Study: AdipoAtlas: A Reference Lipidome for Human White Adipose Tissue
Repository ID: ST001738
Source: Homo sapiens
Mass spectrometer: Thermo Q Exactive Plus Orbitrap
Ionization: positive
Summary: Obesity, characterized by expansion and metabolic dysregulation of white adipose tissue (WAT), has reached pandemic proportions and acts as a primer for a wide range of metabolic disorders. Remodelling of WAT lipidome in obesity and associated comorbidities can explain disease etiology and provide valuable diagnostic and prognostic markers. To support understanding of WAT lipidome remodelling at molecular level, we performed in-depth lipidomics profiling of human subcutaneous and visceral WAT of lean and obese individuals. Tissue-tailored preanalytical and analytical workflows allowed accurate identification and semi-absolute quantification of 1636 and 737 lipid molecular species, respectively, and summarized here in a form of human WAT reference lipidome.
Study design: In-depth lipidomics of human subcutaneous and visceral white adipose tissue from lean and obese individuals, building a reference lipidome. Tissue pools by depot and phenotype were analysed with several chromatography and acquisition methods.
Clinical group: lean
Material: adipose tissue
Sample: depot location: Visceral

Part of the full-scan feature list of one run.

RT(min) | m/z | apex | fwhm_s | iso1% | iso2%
4.17 | 653.929 | 1.9e6 | 6 | - | -
4.17 | 689.456 | 1.2e6 | 4 | - | -
4.17 | 287.110 | 1.1e6 | 5 | - | -
4.17 | 609.401 | 6.1e5 | 5 | 64 | -
4.17 | 697.956 | 5.2e5 | 3 | - | -
4.18 | 493.249 | 1.0e6 | 3 | - | -
4.18 | 164.921 | 8.5e5 | 2 | - | -
4.19 | 162.969 | 5.8e5 | 14 | - | -
4.21 | 365.244 | 6.0e5 | 3 | - | -
4.22 | 180.895 | 4.9e5 | 4 | - | -
4.24 | 175.098 | 8.8e5 | 13 | 9 | -
4.26 | 151.098 | 3.1e6 | 6 | - | -
4.26 | 165.077 | 1.3e6 | 11 | 10 | -
4.27 | 161.082 | 1.7e6 | 6 | - | -
4.28 | 493.249 | 2.6e6 | 3 | 21 | -
4.28 | 740.465 | 2.4e6 | 2 | 40 | 12
4.28 | 745.420 | 1.6e6 | 3 | 39 | -
4.28 | 829.441 | 1.3e6 | 2 | 36 | -
4.28 | 471.267 | 1.1e6 | 9 | - | -
4.28 | 761.394 | 1.0e6 | 4 | 37 | -
4.28 | 689.958 | 8.1e5 | 4 | 51 | -
4.28 | 222.055 | 8.1e5 | 3 | - | -
4.28 | 342.374 | 7.8e5 | 4 | 24 | -
4.28 | 845.415 | 5.7e5 | 5 | 40 | -
4.28 | 573.362 | 5.0e5 | 3 | - | -
4.28 | 326.379 | 4.9e5 | 3 | - | -
4.29 | 411.234 | 1.7e6 | 9 | - | -
4.29 | 182.032 | 8.0e5 | 5 | - | -
4.29 | 302.197 | 6.3e5 | 15 | - | -
4.29 | 222.005 | 5.4e5 | 7 | - | -
4.29 | 631.916 | 5.1e5 | 8 | - | -
4.32 | 426.215 | 6.5e5 | 6 | - | -
4.32 | 229.191 | 5.6e5 | 6 | - | -
4.33 | 165.114 | 3.7e6 | 2 | 9 | -
4.33 | 379.751 | 3.2e6 | 8 | 6 | -
4.33 | 192.125 | 2.7e6 | 2 | - | -
4.33 | 190.109 | 2.2e6 | 2 | - | -
4.33 | 178.109 | 2.2e6 | 5 | 7 | 11
4.33 | 167.129 | 2.1e6 | 2 | 8 | -
4.33 | 167.093 | 1.4e6 | 11 | - | -
4.33 | 219.175 | 1.4e6 | 7 | 17 | -
4.33 | 177.114 | 1.4e6 | 5 | - | -
4.33 | 325.228 | 1.4e6 | 5 | 23 | -
4.33 | 194.140 | 1.3e6 | 2 | - | -
4.33 | 206.140 | 1.3e6 | 2 | - | -
4.33 | 155.129 | 1.2e6 | 2 | - | -
4.33 | 179.129 | 1.2e6 | 3 | - | -
4.33 | 204.125 | 1.2e6 | 5 | - | -
4.33 | 180.125 | 1.1e6 | 2 | - | -
4.33 | 169.109 | 1.1e6 | 2 | - | -
4.33 | 568.406 | 1.1e6 | 4 | 31 | -
4.33 | 152.118 | 1.0e6 | 2 | - | -
4.33 | 217.120 | 9.9e5 | 2 | - | -
4.33 | 202.109 | 9.7e5 | 40 | - | -
4.33 | 181.109 | 9.5e5 | 10 | - | -
4.33 | 233.151 | 8.6e5 | 2 | - | -
4.33 | 231.136 | 8.1e5 | 2 | - | -
4.33 | 219.136 | 7.8e5 | 3 | - | -
4.33 | 169.145 | 6.9e5 | 2 | - | -
4.33 | 164.093 | 6.9e5 | 5 | - | -
4.33 | 371.238 | 6.8e5 | 5 | - | -
4.33 | 188.093 | 6.7e5 | 17 | - | -
4.33 | 150.103 | 6.6e5 | 5 | - | -
4.33 | 191.129 | 6.6e5 | 2 | - | -
4.33 | 216.125 | 6.2e5 | 4 | - | -
4.33 | 183.124 | 6.1e5 | 2 | - | -
4.33 | 208.156 | 6.0e5 | 2 | - | -
4.33 | 208.120 | 5.9e5 | 6 | - | -
4.33 | 218.140 | 5.8e5 | 2 | - | -
4.33 | 156.113 | 5.3e5 | 2 | - | -
4.33 | 170.129 | 5.3e5 | 9 | - | -
4.33 | 181.145 | 5.3e5 | 3 | - | -
4.33 | 258.147 | 5.3e5 | 2 | - | -
4.33 | 229.120 | 5.3e5 | 5 | - | -
4.33 | 220.156 | 5.2e5 | 2 | - | -
4.33 | 155.093 | 5.0e5 | 10 | - | -
4.33 | 184.108 | 4.9e5 | 2 | - | -
4.33 | 194.104 | 4.9e5 | 2 | - | -
4.35 | 297.991 | 5.1e5 | 8 | - | -
4.36 | 158.973 | 3.0e6 | 7 | - | -
4.36 | 211.013 | 2.0e6 | 9 | - | -
4.36 | 370.736 | 1.5e6 | 8 | - | -
4.36 | 201.072 | 1.4e6 | 6 | - | -
4.37 | 176.983 | 1.1e6 | 7 | - | -
4.37 | 161.968 | 5.7e5 | 7 | - | -
4.38 | 740.464 | 3.4e6 | 2 | 36 | -
4.38 | 697.454 | 2.7e6 | 5 | 66 | -
4.38 | 400.379 | 2.3e6 | 3 | 24 | -
4.38 | 824.486 | 2.1e6 | 3 | 40 | -
4.38 | 405.214 | 1.9e6 | 5 | 23 | -
4.38 | 711.469 | 1.3e6 | 5 | 73 | -
4.38 | 745.420 | 1.2e6 | 3 | - | -
4.38 | 423.737 | 1.1e6 | 5 | 39 | -
4.38 | 412.747 | 1.1e6 | 8 | - | -
4.38 | 381.727 | 7.5e5 | 9 | 33 | -
4.38 | 222.055 | 6.9e5 | 4 | - | -
4.38 | 725.485 | 5.8e5 | 6 | 39 | -
4.40 | 216.086 | 2.3e6 | 18 | - | -
4.40 | 223.064 | 5.0e5 | 5 | - | -
4.42 | 167.093 | 1.0e6 | 5 | - | -
4.43 | 175.098 | 9.1e5 | 5 | - | -
4.45 | 675.441 | 3.2e6 | 4 | 63 | -
4.45 | 540.375 | 3.1e6 | 3 | 28 | -
4.45 | 824.486 | 1.3e6 | 2 | 34 | -
4.45 | 545.330 | 1.3e6 | 3 | 32 | -
4.45 | 653.428 | 1.3e6 | 3 | 71 | -
4.45 | 740.464 | 1.3e6 | 2 | 30 | -
4.45 | 700.528 | 1.1e6 | 3 | 45 | -
4.45 | 728.560 | 8.9e5 | 3 | - | -
4.45 | 711.971 | 8.8e5 | 3 | - | -
4.45 | 689.958 | 7.0e5 | 3 | 47 | -
4.45 | 752.560 | 6.9e5 | 3 | - | -
4.45 | 724.528 | 6.7e5 | 3 | 53 | -
4.45 | 702.545 | 6.2e5 | 3 | - | -
4.45 | 725.485 | 5.8e5 | 3 | 67 | -
4.45 | 718.539 | 5.4e5 | 3 | - | -
4.45 | 298.347 | 4.9e5 | 4 | - | -
4.45 | 631.916 | 4.8e5 | 3 | - | -
4.47 | 372.348 | 1.9e6 | 3 | 20 | -
4.50 | 377.234 | 1.2e6 | 7 | 35 | -
4.50 | 204.196 | 9.0e5 | 6 | - | -
4.51 | 177.114 | 1.3e6 | 6 | - | -
4.51 | 164.093 | 6.9e5 | 5 | - | -
4.51 | 219.136 | 6.8e5 | 5 | - | -
4.51 | 158.978 | 5.5e5 | 7 | - | -
4.51 | 229.120 | 5.0e5 | 5 | - | -
4.51 | 218.140 | 5.0e5 | 5 | - | -
4.52 | 697.454 | 3.2e6 | 5 | 73 | -
4.52 | 165.114 | 2.9e6 | 6 | 9 | -
4.52 | 178.109 | 1.7e6 | 10 | - | -
4.52 | 190.109 | 1.5e6 | 6 | 13 | -
4.52 | 167.093 | 1.2e6 | 6 | - | -
4.52 | 154.098 | 1.1e6 | 6 | - | -
4.52 | 176.093 | 1.0e6 | 5 | 11 | 16
4.52 | 204.125 | 9.4e5 | 6 | - | -
4.52 | 217.120 | 7.4e5 | 5 | - | -
4.52 | 631.414 | 7.2e5 | 4 | 38 | -
4.52 | 231.136 | 7.0e5 | 5 | - | -
4.52 | 153.077 | 6.0e5 | 10 | - | -
4.52 | 189.114 | 5.4e5 | 32 | - | -
4.52 | 183.124 | 4.9e5 | 5 | - | -
4.53 | 201.072 | 1.7e6 | 4 | 13 | -
4.53 | 689.456 | 9.1e5 | 4 | - | -
4.53 | 676.444 | 8.1e5 | 4 | - | -
4.53 | 218.010 | 5.2e5 | 7 | - | -
4.53 | 208.120 | 4.8e5 | 5 | - | -
4.53 | 430.390 | 3.3e6 | 4 | 29 | -
4.53 | 211.013 | 2.3e6 | 7 | - | -
4.53 | 202.180 | 2.1e6 | 3 | 13 | -
4.53 | 202.994 | 1.7e6 | 4 | - | -
4.53 | 711.469 | 1.2e6 | 4 | - | -
4.53 | 217.050 | 1.1e6 | 7 | - | -
4.53 | 169.109 | 9.7e5 | 5 | - | -
4.53 | 222.055 | 8.4e5 | 3 | - | -
4.53 | 268.999 | 7.8e5 | 7 | - | -
4.53 | 166.052 | 7.0e5 | 4 | - | -
4.53 | 300.290 | 6.4e5 | 8 | - | -
4.53 | 719.467 | 6.3e5 | 4 | 53 | -
4.53 | 203.996 | 6.3e5 | 4 | - | -
4.53 | 222.005 | 6.0e5 | 4 | - | -
4.53 | 297.991 | 5.6e5 | 4 | - | -
4.53 | 320.958 | 5.2e5 | 4 | - | -
4.53 | 235.013 | 4.8e5 | 5 | - | -
4.56 | 179.093 | 1.2e6 | 3 | 8 | -
4.56 | 175.098 | 1.1e6 | 3 | - | -
4.56 | 152.082 | 9.5e5 | 12 | - | -
4.57 | 158.027 | 3.7e6 | 6 | - | -
4.57 | 223.064 | 5.5e5 | 2 | - | -
4.59 | 151.098 | 3.6e6 | 3 | - | -
4.59 | 176.023 | 1.5e6 | 6 | - | -
4.59 | 285.290 | 7.8e5 | 4 | 19 | -
4.59 | 193.986 | 6.4e5 | 10 | - | -
4.59 | 631.414 | 5.8e5 | 8 | 71 | -
4.59 | 428.374 | 5.3e5 | 2 | - | -
4.63 | 675.441 | 2.7e6 | 10 | - | -
4.63 | 167.129 | 1.9e6 | 10 | - | -
4.63 | 158.093 | 1.6e6 | 5 | - | -
4.63 | 155.129 | 1.1e6 | 11 | - | -
4.63 | 154.098 | 1.1e6 | 17 | - | -
4.63 | 182.032 | 9.8e5 | 10 | - | -
4.63 | 152.118 | 8.6e5 | 10 | - | -
4.63 | 169.145 | 7.1e5 | 5 | - | -
4.63 | 181.145 | 5.6e5 | 10 | - | -
4.63 | 689.456 | 5.5e5 | 8 | - | -
4.63 | 208.156 | 5.2e5 | 10 | - | -
4.64 | 231.116 | 1.5e6 | 6 | - | -
4.64 | 217.050 | 1.1e6 | 5 | - | -
4.65 | 216.086 | 2.7e6 | 21 | - | -
4.65 | 197.001 | 5.8e5 | 4 | - | -
4.65 | 186.996 | 2.1e6 | 4 | - | -
4.65 | 164.921 | 1.5e6 | 4 | - | -
4.65 | 268.999 | 1.2e6 | 5 | - | -
4.65 | 222.005 | 1.1e6 | 4 | - | -
4.65 | 180.895 | 9.4e5 | 4 | - | -
4.65 | 202.975 | 9.3e5 | 5 | - | -
4.65 | 202.970 | 6.0e5 | 4 | - | -
4.65 | 284.973 | 5.2e5 | 5 | - | -
4.66 | 175.098 | 6.6e5 | 2 | - | -
4.67 | 222.055 | 1.1e6 | 6 | - | -
4.67 | 180.979 | 8.4e5 | 7 | - | -
4.67 | 183.124 | 5.3e5 | 8 | - | -
4.67 | 724.528 | 4.9e5 | 7 | - | -
4.68 | 700.528 | 7.0e5 | 10 | 39 | -
4.68 | 728.560 | 5.4e5 | 10 | - | -
4.68 | 158.978 | 4.9e5 | 5 | - | -
4.69 | 675.942 | 1.9e6 | 8 | 43 | -
4.69 | 873.467 | 6.0e5 | 5 | - | -
4.69 | 752.560 | 5.1e5 | 8 | - | -
4.70 | 697.454 | 3.6e6 | 8 | 67 | -
4.70 | 719.467 | 1.4e6 | 6 | 78 | -
4.70 | 733.483 | 1.2e6 | 6 | 68 | -
4.70 | 711.469 | 1.2e6 | 6 | 79 | -
4.70 | 165.077 | 1.1e6 | 7 | - | -
4.70 | 175.098 | 8.6e5 | 7 | - | -
4.70 | 653.428 | 7.1e5 | 8 | 73 | -
4.70 | 408.252 | 6.6e5 | 8 | - | -
4.70 | 320.959 | 6.4e5 | 10 | - | -
4.70 | 300.290 | 6.0e5 | 10 | - | -
4.70 | 235.013 | 5.8e5 | 10 | - | -
4.71 | 166.052 | 8.9e5 | 10 | - | -
4.71 | 784.491 | 7.9e5 | 5 | - | -
4.71 | 789.446 | 7.1e5 | 5 | - | -
4.71 | 868.512 | 5.2e5 | 8 | 42 | -
4.72 | 158.973 | 3.7e6 | 7 | - | -
4.72 | 201.072 | 1.5e6 | 5 | - | -
4.72 | 297.991 | 6.8e5 | 8 | - | -
4.72 | 282.191 | 6.7e5 | 4 | - | -
4.72 | 161.968 | 6.3e5 | 10 | - | -
4.72 | 162.969 | 6.2e5 | 10 | - | -
4.72 | 185.059 | 6.1e5 | 10 | - | -
4.72 | 455.260 | 5.6e5 | 5 | - | -
4.72 | 430.265 | 5.1e5 | 7 | 44 | -
4.72 | 184.063 | 4.9e5 | 10 | - | -
4.73 | 192.125 | 2.3e6 | 10 | 11 | -
4.73 | 190.109 | 1.7e6 | 4 | - | -
4.73 | 167.093 | 1.4e6 | 18 | - | -
4.73 | 194.140 | 1.1e6 | 10 | 14 | -
4.73 | 176.093 | 1.1e6 | 7 | - | -
4.73 | 179.129 | 1.1e6 | 10 | - | -
4.73 | 180.125 | 1.1e6 | 10 | - | -
4.73 | 206.140 | 9.6e5 | 10 | - | -
4.73 | 217.120 | 8.3e5 | 12 | - | -
4.73 | 231.136 | 6.7e5 | 12 | - | -
4.73 | 208.120 | 6.4e5 | 10 | - | -
4.73 | 233.151 | 6.2e5 | 10 | - | -
4.73 | 236.072 | 5.0e5 | 2 | - | -
4.73 | 168.113 | 4.8e5 | 10 | - | -
4.73 | 218.140 | 4.8e5 | 10 | - | -
4.77 | 697.454 | 2.7e6 | 2 | 78 | -
4.77 | 719.467 | 1.7e6 | 2 | 78 | -
4.77 | 675.441 | 1.6e6 | 2 | 58 | -
4.77 | 784.491 | 1.1e6 | 3 | 38 | -
4.77 | 537.275 | 9.5e5 | 3 | - | -
4.77 | 733.482 | 9.2e5 | 2 | 82 | -
4.77 | 711.469 | 7.7e5 | 2 | 78 | -
4.77 | 612.433 | 7.1e5 | 2 | 40 | -
4.77 | 653.428 | 7.0e5 | 2 | - | -
4.77 | 222.055 | 6.7e5 | 3 | - | -
4.77 | 445.751 | 5.8e5 | 3 | - | -
4.77 | 180.979 | 5.5e5 | 2 | - | -
4.77 | 297.991 | 5.4e5 | 2 | - | -
4.77 | 403.740 | 5.2e5 | 2 | - | -
4.78 | 216.086 | 1.7e6 | 4 | - | -
4.79 | 165.077 | 1.6e6 | 6 | - | -
4.79 | 156.077 | 9.3e5 | 7 | - | -
4.82 | 179.093 | 1.3e6 | 5 | - | -
4.82 | 175.098 | 1.1e6 | 5 | - | -
4.83 | 158.973 | 3.3e6 | 6 | - | -
4.83 | 195.150 | 2.3e6 | 10 | 12 | -
4.83 | 201.072 | 1.7e6 | 3 | - | -
4.83 | 455.260 | 1.5e6 | 2 | 22 | -
4.83 | 167.049 | 8.7e5 | 15 | - | -
4.83 | 193.986 | 7.4e5 | 16 | - | -
4.83 | 392.749 | 7.3e5 | 5 | 29 | -
4.83 | 515.293 | 6.5e5 | 5 | - | -
4.83 | 158.978 | 5.8e5 | 15 | - | -
4.84 | 180.979 | 9.0e5 | 12 | - | -
4.85 | 302.197 | 6.5e5 | 10 | - | -
4.85 | 218.010 | 5.7e5 | 17 | - | -
4.86 | 537.275 | 1.7e6 | 2 | 25 | 10
4.86 | 784.491 | 1.5e6 | 2 | 35 | -
4.86 | 222.055 | 1.5e6 | 3 | - | -
4.86 | 675.441 | 1.3e6 | 6 | 71 | -
4.86 | 186.996 | 1.2e6 | 4 | - | -
4.86 | 698.457 | 1.2e6 | 3 | - | -
4.86 | 711.469 | 1.1e6 | 3 | 83 | -
4.86 | 653.428 | 1.1e6 | 3 | - | -
4.86 | 445.751 | 1.1e6 | 3 | 47 | -
4.86 | 868.512 | 1.1e6 | 2 | 42 | -
4.86 | 873.467 | 9.7e5 | 2 | 44 | -
4.86 | 789.446 | 9.2e5 | 5 | 33 | -
4.86 | 268.999 | 7.7e5 | 4 | - | -
4.86 | 448.228 | 7.7e5 | 2 | 47 | -
4.86 | 403.740 | 7.6e5 | 3 | 28 | -
4.86 | 222.005 | 6.9e5 | 4 | - | -
4.86 | 298.347 | 6.4e5 | 3 | - | -
4.86 | 164.921 | 6.1e5 | 4 | - | -
4.86 | 805.420 | 5.5e5 | 7 | - | -
4.86 | 699.932 | 5.4e5 | 3 | 54 | -
4.86 | 724.422 | 5.3e5 | 3 | 73 | -
4.86 | 748.000 | 5.0e5 | 3 | - | -
4.86 | 721.945 | 4.8e5 | 3 | 75 | -
4.86 | 702.409 | 4.8e5 | 4 | 94 | -
4.88 | 161.968 | 6.7e5 | 15 | - | -
4.89 | 201.072 | 1.8e6 | 12 | - | -
4.89 | 176.983 | 1.2e6 | 15 | - | -
4.91 | 245.188 | 5.1e5 | 8 | - | -
4.91 | 231.117 | 2.0e6 | 10 | - | -
4.91 | 217.050 | 1.1e6 | 15 | - | -
4.91 | 177.981 | 1.1e6 | 15 | - | -
4.92 | 176.023 | 1.6e6 | 10 | 4 | -
4.92 | 162.969 | 6.3e5 | 10 | - | -
4.94 | 155.155 | 2.3e6 | 5 | 9 | -
4.94 | 268.999 | 8.0e5 | 3 | - | -
4.94 | 585.405 | 6.4e5 | 7 | - | -
4.95 | 175.098 | 8.2e5 | 7 | - | -
4.96 | 203.996 | 6.5e5 | 15 | - | -
4.97 | 158.973 | 3.4e6 | 9 | - | -
4.97 | 697.454 | 3.0e6 | 7 | 73 | -
4.97 | 719.467 | 3.0e6 | 7 | 78 | -
4.97 | 211.013 | 2.4e6 | 15 | - | -
4.97 | 584.401 | 1.8e6 | 7 | - | -
4.97 | 192.125 | 1.8e6 | 7 | - | -
4.97 | 202.994 | 1.5e6 | 15 | - | -
4.97 | 399.247 | 1.3e6 | 7 | 38 | -
4.97 | 733.483 | 1.0e6 | 7 | 74 | -
4.97 | 430.265 | 9.8e5 | 12 | 37 | -
4.97 | 166.052 | 7.8e5 | 15 | - | -
4.97 | 222.005 | 7.3e5 | 6 | - | -
4.97 | 362.248 | 6.9e5 | 5 | - | -
4.97 | 408.252 | 6.8e5 | 11 | 45 | -
4.97 | 741.480 | 6.4e5 | 6 | - | -
4.97 | 297.992 | 6.4e5 | 8 | - | -
4.97 | 755.496 | 5.8e5 | 5 | 45 | -
4.97 | 653.929 | 5.8e5 | 4 | 43 | -
4.97 | 170.129 | 5.7e5 | 15 | - | -
4.97 | 184.145 | 5.6e5 | 13 | - | -
4.97 | 320.959 | 5.5e5 | 8 | - | -
4.97 | 300.290 | 5.1e5 | 13 | - | -
4.97 | 235.013 | 5.1e5 | 7 | - | -
4.97 | 153.077 | 4.9e5 | 11 | - | -
4.98 | 155.129 | 8.7e5 | 7 | - | -
4.99 | 755.997 | 5.6e5 | 7 | - | -
4.99 | 236.072 | 5.5e5 | 15 | - | -
5.02 | 333.214 | 1.4e6 | 6 | 19 | -
5.02 | 171.194 | 9.7e5 | 5 | - | -
5.02 | 222.055 | 9.5e5 | 2 | - | -
5.02 | 741.982 | 6.0e5 | 5 | - | -
5.02 | 724.423 | 5.4e5 | 2 | 79 | -
5.04 | 165.077 | 1.8e6 | 10 | - | -
5.05 | 161.082 | 1.5e6 | 9 | - | -
5.05 | 223.064 | 7.0e5 | 9 | - | -
5.06 | 167.093 | 7.8e5 | 3 | - | -
5.06 | 175.098 | 6.3e5 | 2 | - | -
5.08 | 211.013 | 2.4e6 | 4 | - | -
5.08 | 697.454 | 1.6e6 | 3 | - | -
5.08 | 333.214 | 1.2e6 | 3 | - | -
5.08 | 399.247 | 5.2e5 | 3 | - | -
5.08 | 408.252 | 4.8e5 | 10 | 41 | -
5.09 | 175.985 | 2.6e6 | 6 | - | -
5.09 | 176.023 | 1.5e6 | 6 | - | -
5.09 | 177.981 | 9.9e5 | 6 | - | -
5.09 | 176.983 | 9.8e5 | 6 | - | -
5.09 | 162.969 | 5.0e5 | 6 | - | -
5.13 | 151.098 | 3.7e6 | 3 | - | -
5.13 | 158.973 | 3.4e6 | 7 | - | -
5.13 | 183.062 | 3.3e6 | 10 | 6 | 15
5.13 | 211.013 | 2.2e6 | 3 | 5 | 5
5.13 | 201.072 | 1.7e6 | 6 | 15 | 14
5.13 | 202.994 | 1.2e6 | 7 | - | -
5.13 | 217.050 | 1.2e6 | 6 | 7 | -
5.13 | 430.265 | 1.0e6 | 7 | - | -
5.13 | 167.093 | 1.0e6 | 4 | - | -
5.13 | 219.136 | 6.5e5 | 8 | - | -
5.13 | 193.986 | 6.1e5 | 7 | - | -
5.13 | 161.968 | 5.8e5 | 6 | - | -
5.13 | 236.072 | 5.1e5 | 4 | - | -
5.13 | 184.145 | 5.0e5 | 4 | - | -
5.17 | 159.970 | 3.6e6 | 5 | - | -
5.19 | 203.996 | 5.3e5 | 3 | - | -
5.20 | 222.055 | 1.0e6 | 3 | - | -
5.20 | 166.052 | 5.4e5 | 3 | 13 | -
5.20 | 297.991 | 5.0e5 | 3 | - | -
5.21 | 423.275 | 3.7e6 | 3 | 38 | -
5.21 | 153.114 | 3.5e6 | 5 | - | -
5.21 | 719.467 | 2.9e6 | 3 | 76 | -
5.21 | 151.098 | 2.9e6 | 5 | - | -
5.21 | 741.480 | 2.4e6 | 3 | 77 | -
5.21 | 465.286 | 2.0e6 | 3 | 47 | -
5.21 | 755.495 | 1.1e6 | 3 | 71 | -
5.21 | 733.482 | 1.1e6 | 3 | 71 | -
5.21 | 675.440 | 1.0e6 | 3 | 75 | -
5.21 | 155.129 | 9.1e5 | 3 | - | -
5.21 | 167.093 | 9.1e5 | 5 | - | -
5.21 | 452.278 | 7.4e5 | 4 | 56 | -
5.21 | 222.005 | 7.2e5 | 6 | - | -
5.21 | 724.422 | 5.4e5 | 2 | - | -
5.21 | 169.145 | 5.1e5 | 7 | - | -
5.21 | 828.517 | 5.0e5 | 2 | - | -
5.21 | 721.945 | 4.8e5 | 3 | 65 | -
